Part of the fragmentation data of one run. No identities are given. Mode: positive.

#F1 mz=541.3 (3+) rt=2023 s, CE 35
736.7 100
491.5 12
509.8 8
737.5 8
525.5 5
680.2 5
497.9 4
583.1 2
482.3 2
526.3 1
529.5 1
626.3 1
492.2 1
456.2 1
728.3 1

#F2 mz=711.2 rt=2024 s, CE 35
359.1 100
344.1 12
353.1 9
260.2 4

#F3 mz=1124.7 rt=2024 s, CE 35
1066.6 100
1065.6 82
1106.7 25
1105.7 18
995.6 7
994.6 5
1096.8 4
1038.7 4
1095.7 2
1037.6 2
864.6 2
863.4 2
898.5 2
899.6 2
1062.7 1
948.6 1
949.7 1
1067.5 1

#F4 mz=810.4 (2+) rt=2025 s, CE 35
736.6 100
679.9 37
680.5 27
1164.5 22
788.2 21
722.7 13
666.2 13
1165.6 11
737.5 11
1065.5 8
793.7 8
1221.6 6
801.7 5
994.4 5
727.6 5
1066.4 4
1222.7 4
792.8 3
538.3 2
456.2 2
789.0 2
308.2 2
995.5 2
671.4 2
1166.6 2
1067.5 2
780.4 1
795.3 1

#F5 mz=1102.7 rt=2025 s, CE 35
666.4 100
665.3 94
1084.6 44
648.4 32
647.3 28
485.3 27
486.3 25
1044.5 21
892.5 14
608.3 14
1083.6 11
607.3 9
1074.3 8
339.2 7
891.3 7
893.4 6
971.7 6
487.5 6
1043.6 6
504.4 5
598.3 5
391.4 5
989.5 5
514.2 4
745.5 4
340.4 4
536.4 4
835.4 3

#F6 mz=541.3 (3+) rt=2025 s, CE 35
736.9 100
491.5 12
509.8 7
498.2 5
680.3 4
526.0 3
626.5 2
482.3 2
583.2 1
475.1 1
728.3 1

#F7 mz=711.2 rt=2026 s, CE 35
359.2 100
344.1 11
353.2 10
260.2 4
329.3 2

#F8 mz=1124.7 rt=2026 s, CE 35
1066.7 100
1065.8 51
1106.7 27
1105.7 8
995.6 6
1038.7 4
994.5 3
1096.8 2
864.6 2
899.6 2
1067.5 2
1062.7 2
1095.6 2
949.7 2
1037.8 2
863.5 1

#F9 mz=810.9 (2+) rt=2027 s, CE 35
737.0 100
736.3 96
680.1 84
1164.6 27
722.7 23
787.9 20
666.0 20
1165.6 17
1221.5 14
1065.5 12
681.0 11
788.8 10
793.2 10
994.5 9
1066.5 7
1222.6 7
794.0 6
801.6 6
308.3 5
727.9 5
1166.6 5
723.5 4
439.2 4
456.3 3
538.4 3
666.9 3
714.6 3
1223.6 3

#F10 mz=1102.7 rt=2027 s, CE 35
665.2 100
666.3 49
1084.6 28
647.3 24
1083.6 21
485.2 20
486.3 18
1044.4 16
1043.4 13
607.4 12
648.4 12
892.4 9
893.3 8
339.3 6
891.5 6
504.4 6
632.3 5
745.4 4
875.4 4
971.5 4
834.4 4
988.6 4
372.4 3
746.3 3
391.3 3
608.5 3
514.4 3
1073.6 2

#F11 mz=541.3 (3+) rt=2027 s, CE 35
737.0 100
736.3 39
491.5 14
509.8 12
680.1 7
526.0 6
498.0 5
525.3 3
583.2 3
626.3 2
482.3 2
533.6 2
456.2 1
1221.9 1
555.3 1

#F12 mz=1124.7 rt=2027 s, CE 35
1066.6 100
1065.6 46
1106.7 24
1105.7 12
995.7 8
1096.7 4
1038.6 4
994.6 4
1095.7 2
1037.7 2
864.6 2
1067.8 2
1062.8 2
863.5 2
899.7 1
898.6 1

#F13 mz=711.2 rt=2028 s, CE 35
359.1 100
344.1 10
353.2 9
260.2 4
299.1 1
343.3 1
335.1 1
329.2 1

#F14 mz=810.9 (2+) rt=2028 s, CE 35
736.6 100
680.2 49
788.2 18
1164.6 17
722.7 15
666.0 13
1165.6 9
737.5 9
1221.6 7
1065.5 7
793.6 6
727.6 4
1222.6 4
801.7 4
1066.5 3
994.4 3
308.3 3
794.5 2
792.8 2
728.4 2
723.6 2
789.0 2
667.0 2
456.4 1
779.7 1
671.1 1
611.5 1
995.6 1

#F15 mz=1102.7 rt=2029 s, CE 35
665.3 100
666.4 80
1084.6 42
647.3 33
648.4 25
1044.4 22
485.3 21
486.3 20
1083.6 16
892.5 13
607.4 11
1043.5 10
504.1 6
834.4 5
891.6 5
970.9 5
893.5 5
608.4 5
971.6 5
632.3 4
1074.6 4
487.2 4
599.4 4
514.3 4
339.2 4
746.4 4
633.3 4
536.1 4

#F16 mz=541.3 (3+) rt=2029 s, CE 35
736.8 100
491.5 14
509.8 9
525.9 4
680.5 3
482.3 2
582.8 2
498.4 2
497.8 2
405.0 1
525.3 1
679.8 1
483.8 1
456.2 1
809.4 1

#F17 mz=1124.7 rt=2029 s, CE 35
1066.6 100
1065.7 48
1106.6 27
1105.6 8
995.6 8
994.6 4
1096.7 4
1038.7 3
899.7 2
1067.6 2
864.6 2
863.5 2
1095.7 1
1037.6 1
949.6 1
1062.7 1
948.6 1

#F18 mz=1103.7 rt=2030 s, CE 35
666.3 100
667.3 74
665.4 64
1085.7 52
1045.5 30
648.3 30
893.3 23
649.4 21
485.5 21
1084.6 20
486.3 18
608.3 17
647.3 17
487.2 15
894.4 13
609.3 11
339.2 9
1044.6 9
875.8 9
892.5 8
607.4 8
971.4 8
989.9 7
746.0 7
860.5 6
972.5 6
488.0 5
599.3 5

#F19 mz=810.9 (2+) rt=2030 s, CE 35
736.6 100
680.1 52
788.1 20
1164.6 15
666.1 15
737.4 13
722.7 13
1065.5 9
1165.5 9
1221.6 8
793.2 8
727.7 6
681.0 5
1066.5 4
788.9 3
994.4 3
1222.7 3
308.3 3
793.9 2
456.2 2
995.5 2
538.4 2
764.2 2
802.1 2
671.3 2
728.4 2
1166.6 2
1358.7 2

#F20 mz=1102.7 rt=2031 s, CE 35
665.3 100
666.4 86
1084.6 36
647.4 28
1083.7 24
648.3 21
486.4 21
485.3 21
1044.5 20
892.4 14
1043.5 10
607.4 10
504.3 9
971.6 8
891.5 8
893.4 8
339.2 8
608.4 7
598.3 5
970.6 5
874.6 4
1074.2 4
391.3 4
875.4 4
536.2 4
632.2 4
514.2 4
340.2 3

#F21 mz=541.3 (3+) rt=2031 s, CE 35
736.8 100
737.4 16
491.5 13
510.0 8
680.3 7
525.9 5
498.1 3
626.3 1
583.3 1
456.3 1
482.1 1

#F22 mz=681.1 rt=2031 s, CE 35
329.1 100
314.2 16
353.1 4
260.0 3
313.2 1

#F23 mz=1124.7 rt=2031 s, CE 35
1065.7 100
1066.7 89
1106.7 23
1105.7 22
995.6 7
994.6 7
1037.7 4
1096.7 4
1038.7 3
1095.7 3
863.5 3
898.5 2
864.5 2
899.7 1
1061.8 1
948.7 1
1062.7 1

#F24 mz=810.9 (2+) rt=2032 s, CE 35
736.6 100
679.9 27
680.5 22
1164.6 15
666.1 14
787.9 13
788.6 12
1165.5 10
737.5 8
723.1 8
722.4 7
1221.6 7
793.2 6
1065.5 6
1066.4 5
1222.6 5
727.7 5
994.5 3
793.9 3
801.6 3
308.2 3
555.3 2
1166.6 2
995.4 2
439.2 2
802.4 1
538.2 1
671.1 1

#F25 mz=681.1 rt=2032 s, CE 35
329.1 100
314.2 16
353.0 4
260.1 3
313.2 2

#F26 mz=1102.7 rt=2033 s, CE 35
665.3 100
666.4 33
647.3 27
1084.7 23
485.3 22
1083.6 17
486.3 15
648.3 11
1043.4 11
607.4 10
1044.4 9
892.4 9
339.2 6
891.4 5
970.5 5
504.2 5
971.5 4
988.4 4
598.3 4
632.3 4
608.3 3
893.5 3
391.2 3
745.6 3
372.2 3
989.5 3
730.4 2
834.6 2

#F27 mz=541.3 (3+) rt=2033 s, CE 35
736.9 100
491.7 16
509.9 8
525.9 7
680.2 5
498.4 3
497.8 2
583.0 2
453.9 1
738.2 1
626.3 1

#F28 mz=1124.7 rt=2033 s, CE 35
1066.6 100
1065.7 45
1106.7 27
1105.6 12
995.6 7
994.6 5
1096.7 4
1038.7 3
1037.6 2
1067.6 2
864.5 2
899.7 1
1062.7 1
1095.5 1
898.6 1

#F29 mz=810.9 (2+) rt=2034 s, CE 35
736.6 100
680.0 49
1164.6 17
788.1 17
722.7 11
737.4 10
1165.6 9
1065.5 9
793.3 8
666.5 6
665.9 6
1221.6 6
1066.6 5
727.8 5
1222.6 5
801.6 5
994.4 4
681.0 4
794.0 3
789.0 3
421.3 3
995.5 3
1166.6 2
538.3 2
308.3 2
456.2 2
671.6 2
723.6 2

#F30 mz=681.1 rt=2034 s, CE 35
329.1 100
314.1 17
353.1 4
260.2 3
313.1 1
335.0 1

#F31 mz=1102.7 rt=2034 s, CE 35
665.2 100
666.4 60
1084.7 40
647.3 28
648.4 23
485.3 22
1044.6 19
1083.6 17
892.4 15
486.3 15
1043.5 11
339.3 9
607.4 8
891.4 7
608.4 6
988.9 6
971.6 6
487.3 5
632.4 5
391.2 4
598.2 4
893.4 4
970.7 4
504.4 4
1074.6 3
745.4 3
372.2 3
633.2 3

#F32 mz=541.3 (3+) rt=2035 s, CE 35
736.9 100
491.7 11
509.9 10
498.1 5
680.3 4
526.0 4
405.1 1
482.3 1
582.8 1
525.2 1
728.3 1

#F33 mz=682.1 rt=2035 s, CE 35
329.1 100
330.2 88
314.1 19
315.1 15
353.1 5
354.2 3
260.1 3
261.1 3

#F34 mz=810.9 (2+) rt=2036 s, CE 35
736.6 100
680.1 52
1164.6 17
737.5 14
788.1 14
666.1 13
722.6 11
1165.6 10
1221.6 8
1065.5 7
793.6 7
789.0 5
801.7 5
1066.5 5
681.2 4
994.4 4
1222.6 4
727.7 3
792.8 3
308.3 3
723.5 2
538.4 2
728.4 2
456.3 2
1359.4 2
1166.6 2
657.6 2
995.3 1

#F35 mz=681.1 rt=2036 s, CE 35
329.1 100
314.2 17
353.2 4
260.2 3
313.3 1

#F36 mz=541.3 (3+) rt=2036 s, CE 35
736.9 100
491.6 12
525.9 7
510.0 5
680.3 5
498.1 3
583.4 1

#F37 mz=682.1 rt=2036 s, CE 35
329.1 100
330.1 97
314.1 21
315.2 16
353.0 4
260.1 4
261.2 3
354.2 3
313.1 1
286.0 1

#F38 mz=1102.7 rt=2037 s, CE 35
665.3 100
666.4 48
647.4 32
1084.6 27
485.3 23
1083.5 15
1043.5 15
648.4 13
486.3 13
892.4 12
607.3 11
1044.5 11
339.3 9
971.6 6
504.2 6
891.4 6
608.4 5
874.9 5
746.4 4
632.3 4
970.4 3
1074.4 3
487.3 3
834.6 3
893.5 3
391.4 3
514.2 3
598.4 3

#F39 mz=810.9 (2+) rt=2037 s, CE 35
737.0 100
736.3 100
679.9 55
680.5 47
788.1 28
1164.5 28
666.1 22
722.6 21
1165.5 21
1221.6 20
1065.5 14
793.2 14
727.7 10
1066.4 9
801.6 9
794.0 8
1222.6 7
788.9 5
1166.6 5
994.6 4
308.3 4
538.4 4
456.3 4
439.2 3
421.2 3
780.0 3
1223.5 3
723.5 2

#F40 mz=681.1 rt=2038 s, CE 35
329.1 100
314.1 17
353.1 4
260.2 3
313.1 2

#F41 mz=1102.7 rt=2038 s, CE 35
665.3 100
666.3 48
647.4 33
1084.6 26
486.3 21
485.3 21
648.4 18
1083.6 18
1044.4 12
892.4 12
1043.4 12
339.2 9
607.4 8
891.4 6
971.5 5
608.3 5
504.3 4
893.5 4
745.4 4
598.4 4
875.4 3
746.5 3
632.4 3
1074.6 3
1073.6 3
357.3 3
834.4 3
989.5 3

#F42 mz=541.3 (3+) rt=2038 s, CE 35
736.9 100
491.6 16
680.3 7
509.9 6
498.1 4
525.9 4
582.9 2
453.9 2
626.3 1
529.4 1
520.0 1
808.4 1
482.3 1
524.8 1
405.0 1

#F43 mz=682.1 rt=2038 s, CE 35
329.1 100
330.2 85
314.1 15
315.2 14
353.2 4
260.1 3
354.1 3
261.1 2
313.2 2

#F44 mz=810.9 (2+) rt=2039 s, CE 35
736.6 100
680.1 50
1164.6 18
787.9 14
722.6 13
666.1 12
788.7 11
793.2 9
1165.5 9
737.5 9
1065.5 8
1221.6 7
1222.6 6
727.8 6
801.7 5
681.0 5
994.5 4
1066.6 3
308.2 3
793.9 2
1166.4 2
538.3 2
439.3 2
456.2 2
995.7 2
671.6 2
723.5 1
779.8 1

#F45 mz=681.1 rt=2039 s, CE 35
329.1 100
314.2 15
353.1 4
260.2 3
313.3 1
299.2 1

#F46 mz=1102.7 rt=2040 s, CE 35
665.3 100
666.4 70
1084.5 43
647.3 27
485.3 22
1044.4 20
486.2 20
648.4 17
1083.5 15
892.4 12
607.4 9
1043.3 7
339.2 7
608.4 6
970.5 6
487.3 6
632.2 6
971.5 6
893.5 5
891.4 5
504.3 4
989.5 4
514.4 4
745.5 3
357.3 3
598.5 3
372.3 3
391.2 3

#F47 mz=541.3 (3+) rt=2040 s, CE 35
736.8 100
491.6 11
510.0 9
680.4 5
525.9 5
498.0 3
583.1 2
454.0 1
482.3 1

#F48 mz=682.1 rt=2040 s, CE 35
330.2 100
329.2 96
314.1 17
315.2 13
260.2 3
354.2 3
353.1 3
261.1 3

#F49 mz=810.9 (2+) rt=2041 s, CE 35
736.6 100
680.1 45
1164.6 18
788.1 18
1165.6 9
722.4 9
723.1 8
737.5 8
1221.5 8
1065.5 8
665.8 7
666.5 7
681.0 6
1066.5 5
793.2 5
801.7 4
1222.6 4
794.1 4
994.5 4
727.8 3
788.9 3
671.1 2
456.3 2
439.2 2
538.3 2
626.3 2
308.3 2
1223.7 2

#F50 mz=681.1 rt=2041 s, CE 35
329.1 100
314.1 17
260.2 4
353.2 4
313.3 2

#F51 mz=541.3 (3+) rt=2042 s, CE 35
736.8 100
491.6 12
509.9 8
525.9 5
680.2 5
498.1 4
583.3 3
482.3 1
404.9 1
520.1 1
456.3 1
626.1 1
681.0 1

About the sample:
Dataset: Comparison of leaf metabolites among spinach varieties 2
